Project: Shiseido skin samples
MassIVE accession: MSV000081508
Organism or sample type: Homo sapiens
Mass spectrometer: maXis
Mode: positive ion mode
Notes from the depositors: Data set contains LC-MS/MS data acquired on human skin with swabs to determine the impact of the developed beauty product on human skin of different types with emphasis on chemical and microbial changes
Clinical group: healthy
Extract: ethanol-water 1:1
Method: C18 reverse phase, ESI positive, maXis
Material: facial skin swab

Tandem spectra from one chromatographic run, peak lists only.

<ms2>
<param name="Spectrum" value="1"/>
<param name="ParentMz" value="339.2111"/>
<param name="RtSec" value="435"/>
<mz>115.1105 172.0473 176.0678 189.0789 193.0428 196.0802 199.0883 201.0503 211.0520 211.0932 219.0545 220.0960 227.1002 245.0683 251.0751 263.0799 283.2649 284.2678 307.1074 317.1960 329.2032 339.2109</mz>
<height>0.03 0.03 0.04 0.04 0.03 0.04 0.03 0.04 0.03 0.04 0.06 0.09 0.05 0.03 0.04 0.16 0.22 0.06 0.11 0.04 0.04 1.00</height>
</ms2>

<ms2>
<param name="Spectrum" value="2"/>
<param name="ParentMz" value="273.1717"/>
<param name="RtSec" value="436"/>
<mz>84.0863 123.1145 127.1113 132.0428 141.0486 154.0579 157.0036 163.0685 189.0422 207.0502 219.0533 219.2035 233.0663 242.8995 251.0652 251.1604 253.1615 263.0793 263.1126 264.0837 270.9132 273.1716</mz>
<height>0.03 0.03 0.03 0.17 0.06 0.63 0.03 0.04 0.04 0.05 0.15 0.03 0.03 0.03 0.03 0.07 0.05 0.22 0.03 0.04 0.03 1.00</height>
</ms2>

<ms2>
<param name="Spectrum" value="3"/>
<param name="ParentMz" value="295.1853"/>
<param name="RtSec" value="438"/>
<mz>95.0856 154.0601 167.0596 176.0025 176.0698 183.0767 189.0365 207.0571 219.0521 226.9514 237.0700 251.0757 263.0811 269.2471 273.1698 283.2621 295.1860</mz>
<height>0.02 0.04 0.03 0.02 0.49 0.06 0.03 0.04 0.06 0.02 0.02 0.02 0.11 0.04 0.02 0.10 1.00</height>
</ms2>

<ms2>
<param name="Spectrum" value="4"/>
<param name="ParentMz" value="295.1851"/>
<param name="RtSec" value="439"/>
<mz>100.9944 132.0443 145.0476 154.0551 163.0266 167.0637 176.0695 189.0559 193.0374 203.1418 207.0564 218.0148 219.0549 243.0572 245.0766 255.1237 263.0794 283.2648 284.2631 285.2767 293.2051 295.1840</mz>
<height>0.04 0.05 0.03 0.09 0.02 0.08 0.36 0.03 0.04 0.02 0.03 0.02 0.12 0.02 0.02 0.02 0.08 0.19 0.06 0.03 0.02 1.00</height>
</ms2>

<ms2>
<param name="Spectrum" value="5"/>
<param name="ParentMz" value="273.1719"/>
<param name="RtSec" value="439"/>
<mz>127.1513 132.1022 154.0560 161.1089 175.0294 183.1017 185.1458 189.0381 212.1619 216.0038 225.0601 226.2225 232.0598 233.0630 244.9238 245.0749 251.1598 251.2125 255.1421 256.2036 263.0764 273.1718</mz>
<height>0.11 0.11 0.83 0.12 0.11 0.11 0.06 0.10 0.07 0.14 0.12 0.08 0.09 0.05 0.07 0.10 0.20 0.17 0.08 0.13 0.54 1.00</height>
</ms2>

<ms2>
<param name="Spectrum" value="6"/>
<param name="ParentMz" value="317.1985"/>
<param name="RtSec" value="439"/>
<mz>154.0591 166.8486 167.0632 167.2047 176.0696 189.0429 198.0833 207.0569 219.0515 235.0467 251.0815 263.0772 266.9972 267.0777 273.1407 281.1784 283.2642 290.9653 299.1970 300.1900 307.1042 317.1998</mz>
<height>0.07 0.03 0.06 0.02 0.04 0.03 0.19 0.04 0.10 0.03 0.03 0.05 0.04 0.03 0.02 0.02 0.24 0.04 0.08 0.03 0.05 1.00</height>
</ms2>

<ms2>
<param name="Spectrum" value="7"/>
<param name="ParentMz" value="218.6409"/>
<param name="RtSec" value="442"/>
<mz>93.0674 107.0849 109.0954 112.9925 121.0977 121.1436 125.1387 131.0019 132.0069 149.0123 149.0371 167.0231 167.1337 168.0257 169.0225 185.0333 198.1238 207.1328 217.1060</mz>
<height>0.18 0.19 0.08 0.12 0.14 0.12 0.04 0.45 0.11 0.50 0.04 0.73 0.05 0.13 0.09 0.07 0.33 1.00 0.86</height>
</ms2>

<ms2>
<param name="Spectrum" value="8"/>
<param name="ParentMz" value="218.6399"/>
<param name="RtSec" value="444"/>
<mz>111.0827 112.9881 125.0933 131.0049 149.0070 167.0231 184.1250 198.1259 200.9291 217.0774 217.1027</mz>
<height>0.20 0.35 0.24 0.28 0.28 0.85 0.30 0.36 0.49 0.24 1.00</height>
</ms2>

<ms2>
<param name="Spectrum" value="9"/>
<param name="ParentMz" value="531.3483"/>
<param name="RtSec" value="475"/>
<mz>191.1201 211.9499 307.1862 311.3012 312.3002 528.3122 529.4100 531.3524</mz>
<height>0.05 0.05 0.04 0.07 0.04 0.04 1.00 0.58</height>
</ms2>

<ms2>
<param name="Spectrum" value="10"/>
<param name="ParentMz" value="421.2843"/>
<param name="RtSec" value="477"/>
<mz>160.9771 173.1303 176.0709 178.1132 233.0854 239.9073 265.1649 315.1436 316.7477 412.2072 418.2737 418.7762 419.2276 419.2779 419.3069 421.2896</mz>
<height>0.10 0.12 0.15 0.07 0.13 0.05 0.20 0.06 0.17 0.20 0.40 0.34 0.08 0.46 0.48 1.00</height>
</ms2>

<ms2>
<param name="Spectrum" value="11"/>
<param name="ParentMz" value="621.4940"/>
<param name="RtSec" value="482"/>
<mz>89.0588 111.1273 117.0899 133.0881 203.1114 223.9315 247.2422 309.1836 335.2548 371.2351 421.2501 475.9842 477.9849 501.7798 532.6582 555.4522 558.7615 570.1749 606.7073 618.3519 619.3846 621.4891</mz>
<height>0.33 0.17 0.21 0.35 0.23 0.15 0.18 0.14 0.17 0.37 0.14 0.14 0.15 0.26 0.21 0.14 0.15 0.15 0.14 0.15 0.18 1.00</height>
</ms2>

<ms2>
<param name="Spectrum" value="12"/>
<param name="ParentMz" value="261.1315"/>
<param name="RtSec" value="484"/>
<mz>215.8854 253.1505 259.1126 261.1304</mz>
<height>0.05 0.07 0.04 1.00</height>
</ms2>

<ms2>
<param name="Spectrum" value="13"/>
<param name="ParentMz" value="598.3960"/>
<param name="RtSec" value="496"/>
<mz>85.1016 97.0986 161.1112 177.1140 229.0977 236.9311 254.1517 256.2059 291.1967 309.2725 345.7666 353.1842 386.3493 399.2672 462.2643 558.7624 560.4906 581.2401 587.9153 595.4800 595.9317 598.3973</mz>
<height>0.05 0.04 0.04 0.05 0.04 0.05 0.03 0.04 0.04 0.06 0.04 0.04 0.04 0.03 0.04 0.03 0.03 0.03 0.05 0.03 0.06 1.00</height>
</ms2>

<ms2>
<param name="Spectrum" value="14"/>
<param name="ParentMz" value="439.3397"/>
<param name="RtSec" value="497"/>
<mz>356.8395 386.3169 391.3712 437.2445 437.3027 439.3340</mz>
<height>0.14 0.13 0.06 0.21 0.07 1.00</height>
</ms2>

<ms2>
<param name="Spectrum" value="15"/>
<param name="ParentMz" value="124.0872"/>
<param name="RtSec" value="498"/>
<mz>107.0622 124.0882</mz>
<height>0.09 1.00</height>
</ms2>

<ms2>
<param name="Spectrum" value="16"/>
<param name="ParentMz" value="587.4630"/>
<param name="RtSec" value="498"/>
<mz>228.1331 255.2361 257.1349 366.9879 421.3598 422.3243 439.7481 493.2366 501.3038 506.8294 513.3745 548.7648 549.7921 551.9287 554.3787 554.8884 555.4020 566.6740 578.9054 585.4213 585.7338 587.4618</mz>
<height>0.10 0.08 0.06 0.10 0.06 0.07 0.10 0.11 0.06 0.09 0.06 0.07 0.09 0.07 0.15 0.08 0.20 0.07 0.06 0.20 0.09 1.00</height>
</ms2>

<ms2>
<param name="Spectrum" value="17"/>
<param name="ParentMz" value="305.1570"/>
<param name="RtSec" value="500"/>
<mz>91.0552 193.1270 206.8478 303.1704 305.1564</mz>
<height>0.07 0.07 0.03 0.05 1.00</height>
</ms2>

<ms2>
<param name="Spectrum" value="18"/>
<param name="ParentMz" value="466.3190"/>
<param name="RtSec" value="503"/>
<mz>167.0950 302.8608 309.0861 338.8055 349.1815 360.9959 362.8331 375.1969 410.8358 418.0699 419.2191 437.2393 463.2983 466.3180</mz>
<height>0.05 0.05 0.06 0.02 0.02 0.02 0.09 0.06 0.06 0.02 0.05 0.05 0.10 1.00</height>
</ms2>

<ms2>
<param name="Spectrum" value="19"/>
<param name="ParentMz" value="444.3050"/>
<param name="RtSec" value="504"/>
<mz>109.0706 244.1753 262.8717 284.8061 346.7770 359.0302 377.3406 397.2520 400.8464 442.4043 444.3083</mz>
<height>0.06 0.23 0.21 0.21 0.16 0.27 0.20 0.21 0.22 0.28 1.00</height>
</ms2>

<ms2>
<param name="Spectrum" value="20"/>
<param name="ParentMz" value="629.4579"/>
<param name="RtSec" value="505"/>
<mz>83.0879 95.0873 133.0889 147.1026 175.1387 199.1329 233.1733 315.2157 438.8355 448.7840 456.7466 463.3363 519.3223 559.1431 564.7940 566.3875 572.7186 582.8699 599.3589 627.4204 627.9317 629.4591</mz>
<height>0.07 0.05 0.05 0.07 0.05 0.07 0.06 0.04 0.03 0.07 0.04 0.04 0.04 0.04 0.04 0.05 0.05 0.04 0.05 0.21 0.05 1.00</height>
</ms2>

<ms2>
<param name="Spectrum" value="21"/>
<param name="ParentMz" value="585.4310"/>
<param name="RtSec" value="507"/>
<mz>177.1080 521.7769 538.7785 582.4023 582.8383 582.9045 583.3254 583.4087 583.8485 583.8878 585.4304</mz>
<height>0.06 0.05 0.04 0.82 0.04 1.00 0.06 0.28 0.05 0.06 0.20</height>
</ms2>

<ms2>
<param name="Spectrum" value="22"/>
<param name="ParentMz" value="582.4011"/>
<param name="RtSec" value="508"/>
<mz>101.0945 115.1163 139.0737 144.0791 173.1555 210.1253 221.1776 231.2021 247.1997 265.1631 269.0584 289.2324 301.1831 325.3169 354.2535 377.3763 424.8125 447.2868 474.7839 520.9796 580.4242 582.4001</mz>
<height>0.02 0.03 0.02 0.03 0.04 0.02 0.03 0.02 0.02 0.01 0.03 0.02 0.03 0.02 0.02 0.02 0.02 0.02 0.02 0.02 0.02 1.00</height>
</ms2>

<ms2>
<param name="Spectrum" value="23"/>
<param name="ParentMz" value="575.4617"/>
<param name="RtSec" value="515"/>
<mz>216.9903 426.7812 433.0583 446.2787 450.7757 455.3470 459.9107 460.8604 484.7191 486.8218 489.3192 525.2792 540.4813 556.7363 560.5048 567.4080 572.1516 572.4135 572.8479 573.0786 573.5275 575.4658</mz>
<height>0.20 0.11 0.10 0.11 0.11 0.10 0.11 0.10 0.13 0.15 0.14 0.11 0.11 0.12 0.09 0.09 0.08 0.09 0.15 0.18 0.09 1.00</height>
</ms2>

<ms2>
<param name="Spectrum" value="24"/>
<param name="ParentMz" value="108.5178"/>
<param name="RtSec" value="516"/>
<mz>85.6398 99.5115</mz>
<height>0.16 1.00</height>
</ms2>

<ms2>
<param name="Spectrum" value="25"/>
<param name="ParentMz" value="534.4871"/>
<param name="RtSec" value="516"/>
<mz>97.1056 177.1116 192.1790 247.2428 264.2337 281.2654 299.0532 309.1193 355.0665 388.7929 390.8668 416.8473 417.2506 469.8457 516.3590 516.4711 518.7448 519.1996 526.5692 532.0734 532.3541 534.4834</mz>
<height>0.45 0.82 0.35 0.37 0.40 0.26 0.22 0.26 0.22 0.26 0.46 0.15 0.32 0.14 0.34 0.56 0.24 0.17 0.42 0.27 0.39 1.00</height>
</ms2>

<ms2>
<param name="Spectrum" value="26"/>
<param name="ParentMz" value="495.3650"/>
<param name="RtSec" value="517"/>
<mz>85.1016 162.9084 163.0081 184.8842 195.1358 284.8116 381.8224 398.7574 398.8392 413.3191 418.8483 430.8324 431.8406 443.9796 450.6866 458.7890 462.7830 478.7995 486.3529 493.3802 493.4700 495.3661</mz>
<height>0.03 0.03 0.05 0.04 0.03 0.04 0.02 0.03 0.05 0.03 0.03 0.03 0.04 0.04 0.02 0.04 0.06 0.02 0.04 0.02 0.04 1.00</height>
</ms2>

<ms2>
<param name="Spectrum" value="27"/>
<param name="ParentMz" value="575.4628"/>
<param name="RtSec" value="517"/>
<mz>89.0625 138.9054 186.9990 294.2391 318.9895 342.8353 512.3304 514.1338 520.7770 529.1443 530.7180 538.0061 538.9069 540.5165 545.8615 570.3928 572.3658 572.3981 573.4100 573.4503 573.4819 575.4695</mz>
<height>0.05 0.05 0.06 0.07 0.05 0.06 0.06 0.05 0.07 0.09 0.06 0.09 0.09 0.07 0.06 0.08 0.06 0.07 0.13 0.09 0.08 1.00</height>
</ms2>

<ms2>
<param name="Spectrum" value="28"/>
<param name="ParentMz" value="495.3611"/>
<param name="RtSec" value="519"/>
<mz>89.0590 174.0196 250.2476 256.8915 258.9828 302.8895 310.9053 320.8565 355.3337 360.8506 364.8265 380.8684 384.0952 400.8489 446.8951 493.3864 493.4735 495.3636</mz>
<height>0.11 0.10 0.09 0.07 0.07 0.02 0.07 0.08 0.10 0.08 0.06 0.12 0.11 0.05 0.07 0.08 0.11 1.00</height>
</ms2>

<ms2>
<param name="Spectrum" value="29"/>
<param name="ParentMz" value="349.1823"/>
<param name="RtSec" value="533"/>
<mz>150.9899 215.0736 218.9408 247.8317 323.8272 349.1820</mz>
<height>0.15 0.09 0.03 0.02 0.02 1.00</height>
</ms2>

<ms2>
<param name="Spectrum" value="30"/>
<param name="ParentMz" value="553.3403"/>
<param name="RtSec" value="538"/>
<mz>133.0842 142.9381 173.1354 185.9461 227.9545 298.3427 323.8690 344.8493 368.8936 416.7512 440.8267 441.1774 441.2200 443.7628 497.2804 498.2838 524.7474 537.9865 550.3225 550.4873 550.8164 551.4839</mz>
<height>0.08 0.09 0.16 0.08 0.08 0.09 0.08 0.09 0.09 0.10 0.11 0.09 0.13 0.07 1.00 0.42 0.08 0.12 0.08 0.07 0.10 0.11</height>
</ms2>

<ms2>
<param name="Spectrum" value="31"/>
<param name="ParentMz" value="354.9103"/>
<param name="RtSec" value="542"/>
<mz>184.8931 216.9191 222.0542 222.9054 240.9195 241.9165 260.8655 278.9039 308.9019 309.9052 310.9007 314.1039 338.8701 353.2703</mz>
<height>0.68 0.35 0.56 0.29 0.87 0.28 0.52 0.52 1.00 0.30 0.31 0.52 0.34 0.37</height>
</ms2>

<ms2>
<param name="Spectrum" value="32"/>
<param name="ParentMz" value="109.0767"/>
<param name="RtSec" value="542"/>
<mz>109.0769</mz>
<height>1.00</height>
</ms2>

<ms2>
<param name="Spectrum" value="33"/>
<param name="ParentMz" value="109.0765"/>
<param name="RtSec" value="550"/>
<mz>108.0920 109.0740</mz>
<height>0.26 1.00</height>
</ms2>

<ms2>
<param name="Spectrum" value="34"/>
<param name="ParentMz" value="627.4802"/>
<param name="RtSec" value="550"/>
<mz>81.0302 103.0401 127.0740 227.1963 233.1720 315.1918 360.8462 384.8317 389.3115 446.8568 448.8274 491.2902 499.3549 541.4150 563.4296 584.9933 595.3043 609.3801 624.4516 624.9030 625.4409 627.4797</mz>
<height>0.19 0.27 0.17 0.13 0.14 0.17 0.17 0.22 0.13 0.13 0.15 0.16 0.46 0.13 0.14 0.14 0.14 0.13 0.16 0.19 0.14 1.00</height>
</ms2>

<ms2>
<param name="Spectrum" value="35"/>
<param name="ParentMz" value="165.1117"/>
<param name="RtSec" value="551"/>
<mz>124.0869 125.0853 165.1146</mz>
<height>0.46 0.54 1.00</height>
</ms2>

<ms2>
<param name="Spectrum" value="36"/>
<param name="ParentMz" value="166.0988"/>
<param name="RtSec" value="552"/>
<mz>124.0868 125.0665 148.0860 166.1014</mz>
<height>0.17 0.15 0.16 1.00</height>
</ms2>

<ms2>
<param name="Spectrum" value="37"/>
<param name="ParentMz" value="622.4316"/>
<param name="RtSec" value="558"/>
<mz>95.0948 125.0890 135.1203 140.9722 218.9371 255.2371 311.2973 313.1955 393.0484 481.3046 486.3387 525.3775 528.8398 552.4135 563.4685 568.3506 583.3928 593.3707 612.9772 620.0776 620.4105 622.4288</mz>
<height>0.94 0.82 0.79 0.84 0.73 0.61 0.64 0.59 0.65 0.61 0.69 0.93 0.62 0.81 0.71 0.68 0.66 0.71 0.71 0.79 0.94 1.00</height>
</ms2>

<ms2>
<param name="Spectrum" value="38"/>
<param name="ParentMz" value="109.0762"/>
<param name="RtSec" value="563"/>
<mz>108.0891 109.0758 109.2826</mz>
<height>0.37 1.00 0.07</height>
</ms2>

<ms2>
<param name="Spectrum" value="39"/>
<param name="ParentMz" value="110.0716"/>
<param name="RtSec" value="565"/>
<mz>109.0764 110.0720 110.0968</mz>
<height>0.39 1.00 0.16</height>
</ms2>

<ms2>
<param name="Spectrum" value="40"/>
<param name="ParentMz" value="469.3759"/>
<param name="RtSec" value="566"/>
<mz>101.0711 104.9934 223.9835 287.1504 287.1818 336.8341 383.1823 398.8208 399.3951 402.7701 404.1926 425.8214 466.4512 469.3802</mz>
<height>0.12 0.09 0.03 0.08 0.24 0.11 0.17 0.14 0.03 0.08 0.05 0.17 0.11 1.00</height>
</ms2>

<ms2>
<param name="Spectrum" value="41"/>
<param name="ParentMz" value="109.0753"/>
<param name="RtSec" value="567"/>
<mz>108.0797 109.0754 109.3869</mz>
<height>0.24 1.00 0.12</height>
</ms2>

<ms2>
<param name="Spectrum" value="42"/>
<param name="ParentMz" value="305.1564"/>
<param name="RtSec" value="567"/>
<mz>113.0625 198.0853 222.8572 223.0207 233.8976 303.1327 303.1792 305.1581</mz>
<height>0.02 0.02 0.01 0.01 0.01 0.01 0.02 1.00</height>
</ms2>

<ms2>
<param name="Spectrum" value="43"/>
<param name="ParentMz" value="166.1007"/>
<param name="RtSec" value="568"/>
<mz>123.0894 124.0909 128.0291</mz>
<height>0.36 1.00 0.09</height>
</ms2>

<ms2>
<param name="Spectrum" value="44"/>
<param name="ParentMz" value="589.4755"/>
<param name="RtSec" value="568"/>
<mz>113.0057 135.1192 142.9373 177.1117 216.9248 222.8996 223.1522 267.0049 301.2737 315.2904 341.2713 343.1085 379.2881 432.8144 499.7846 521.4185 586.8519 586.9002 587.2838 587.4026 587.5546 589.4803</mz>
<height>0.13 0.09 0.07 0.16 0.09 0.09 0.07 0.15 0.07 0.15 0.08 0.09 0.08 0.09 0.07 0.30 0.11 0.25 0.08 0.07 0.24 1.00</height>
</ms2>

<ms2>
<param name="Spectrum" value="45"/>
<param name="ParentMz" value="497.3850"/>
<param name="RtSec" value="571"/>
<mz>95.0873 285.2344 294.9334 321.8629 397.8504 482.4369 495.0107 497.3859</mz>
<height>0.07 0.07 0.03 0.02 0.02 0.05 0.05 1.00</height>
</ms2>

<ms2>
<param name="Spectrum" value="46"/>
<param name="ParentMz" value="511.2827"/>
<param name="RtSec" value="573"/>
<mz>142.9097 142.9409 144.9323 160.9476 175.1540 215.1706 264.9913 274.2445 364.8203 377.8947 422.8104 426.9994 469.3679 470.4079 471.3785 495.3462 508.3998 511.2765</mz>
<height>0.13 1.00 0.09 0.12 0.04 0.09 0.07 0.05 0.08 0.10 0.09 0.08 0.11 0.09 0.08 0.05 0.10 0.16</height>
</ms2>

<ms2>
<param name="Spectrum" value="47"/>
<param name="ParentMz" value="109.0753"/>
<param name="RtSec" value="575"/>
<mz>108.0805 109.0753 109.5706</mz>
<height>0.14 1.00 0.07</height>
</ms2>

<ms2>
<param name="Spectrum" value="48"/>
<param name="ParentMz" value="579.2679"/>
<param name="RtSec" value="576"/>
<mz>142.9427 164.9206 166.9223 210.9269 212.9266 216.9290 313.2790 323.1905 369.3817 511.2800 577.4074 577.4802</mz>
<height>0.10 1.00 0.15 0.11 0.04 0.05 0.05 0.04 0.04 0.08 0.04 0.11</height>
</ms2>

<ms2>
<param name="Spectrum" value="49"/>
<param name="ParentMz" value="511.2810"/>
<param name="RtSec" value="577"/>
<mz>142.9391 143.9405 160.9501 302.2159 384.9712 396.0327 436.8242 448.8077 469.3766 511.2865</mz>
<height>1.00 0.05 0.08 0.05 0.05 0.04 0.04 0.04 0.08 0.30</height>
</ms2>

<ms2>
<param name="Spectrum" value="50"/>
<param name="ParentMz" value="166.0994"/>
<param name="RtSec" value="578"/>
<mz>124.0866 125.0701</mz>
<height>1.00 0.73</height>
</ms2>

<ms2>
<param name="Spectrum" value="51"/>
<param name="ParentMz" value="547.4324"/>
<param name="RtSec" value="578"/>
<mz>101.0674 102.0727 217.1281 240.9215 243.9508 263.1628 282.2822 388.8635 396.1942 398.7916 405.2987 415.3431 452.7917 464.7574 471.8095 481.7729 499.4162 511.2727 518.9863 527.4625 529.2553 547.4392</mz>
<height>0.57 0.37 0.34 0.21 0.29 0.38 0.18 0.28 0.19 0.36 0.21 0.19 0.18 0.17 0.33 0.23 0.20 0.22 0.28 0.34 0.19 1.00</height>
</ms2>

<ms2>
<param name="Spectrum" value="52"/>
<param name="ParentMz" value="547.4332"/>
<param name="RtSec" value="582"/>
<mz>95.0901 193.0133 194.0140 262.8944 274.1560 290.1042 302.2758 305.1458 306.1513 364.9977 422.7817 432.8042 472.8073 499.7967 504.7850 511.4531 512.2808 512.4852 514.7777 545.0032 545.4915 547.4369</mz>
<height>0.14 0.17 0.10 0.13 0.03 0.13 0.06 0.30 0.19 0.08 0.13 0.09 0.10 0.07 0.14 0.09 0.11 0.11 0.08 0.06 0.14 1.00</height>
</ms2>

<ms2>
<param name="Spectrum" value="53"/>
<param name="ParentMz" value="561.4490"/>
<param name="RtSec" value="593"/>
<mz>226.9571 240.9203 241.9135 246.8958 286.2411 309.9128 322.8167 333.0301 342.8484 360.8824 375.2630 379.1945 382.9148 401.8475 402.8654 418.8281 432.8227 496.8421 558.3907 559.2579 559.5223 561.4468</mz>
<height>0.12 0.24 0.11 0.17 0.15 0.20 0.20 0.13 0.19 0.14 0.25 0.18 0.17 0.19 0.18 0.13 0.17 0.13 0.13 0.14 0.63 1.00</height>
</ms2>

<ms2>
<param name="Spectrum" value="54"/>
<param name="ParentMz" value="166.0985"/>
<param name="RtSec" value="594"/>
<mz>83.0635 123.0925 124.0814 166.1006</mz>
<height>0.30 0.19 0.29 1.00</height>
</ms2>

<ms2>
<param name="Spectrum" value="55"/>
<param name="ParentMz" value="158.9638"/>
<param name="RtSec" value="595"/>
<mz>90.9771</mz>
<height>1.00</height>
</ms2>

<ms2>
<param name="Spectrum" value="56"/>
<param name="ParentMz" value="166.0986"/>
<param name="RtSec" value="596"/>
<mz>109.0784 124.0863 126.0670 166.1006</mz>
<height>0.13 0.10 0.16 1.00</height>
</ms2>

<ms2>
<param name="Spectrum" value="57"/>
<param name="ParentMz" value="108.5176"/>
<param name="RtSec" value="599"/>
<mz>79.0007 89.9617 90.9554 95.0319 97.0104 98.0128 100.0350 106.0138</mz>
<height>0.59 1.00 0.44 0.62 0.49 1.00 0.44 0.54</height>
</ms2>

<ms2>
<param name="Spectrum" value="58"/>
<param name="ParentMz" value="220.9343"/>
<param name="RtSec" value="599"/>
<mz>84.9598 128.9188 144.0032 145.0030 159.1979 162.0092 165.9964 174.9065 177.9414 185.0346 187.9448 190.9141 192.9162 194.9612 196.9506 200.0282 200.8853 205.7617 205.9655 208.9491 212.9161 214.9193</mz>
<height>0.65 0.53 0.33 0.39 0.36 0.69 0.47 0.41 0.73 0.40 0.51 0.47 0.53 0.60 0.73 0.09 0.36 0.28 0.67 0.69 0.34 1.00</height>
</ms2>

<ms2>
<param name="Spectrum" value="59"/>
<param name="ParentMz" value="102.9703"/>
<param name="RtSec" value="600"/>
<mz>79.0188 84.9601 88.0230 97.0287 102.9695</mz>
<height>0.12 1.00 0.31 0.25 0.39</height>
</ms2>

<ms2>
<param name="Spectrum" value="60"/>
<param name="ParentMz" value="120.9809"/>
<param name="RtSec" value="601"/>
<mz>84.9602 102.9706 120.9811</mz>
<height>1.00 0.47 0.32</height>
</ms2>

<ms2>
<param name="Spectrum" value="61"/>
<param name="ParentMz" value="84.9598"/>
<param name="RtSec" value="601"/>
<mz>84.9599 84.9976</mz>
<height>1.00 0.20</height>
</ms2>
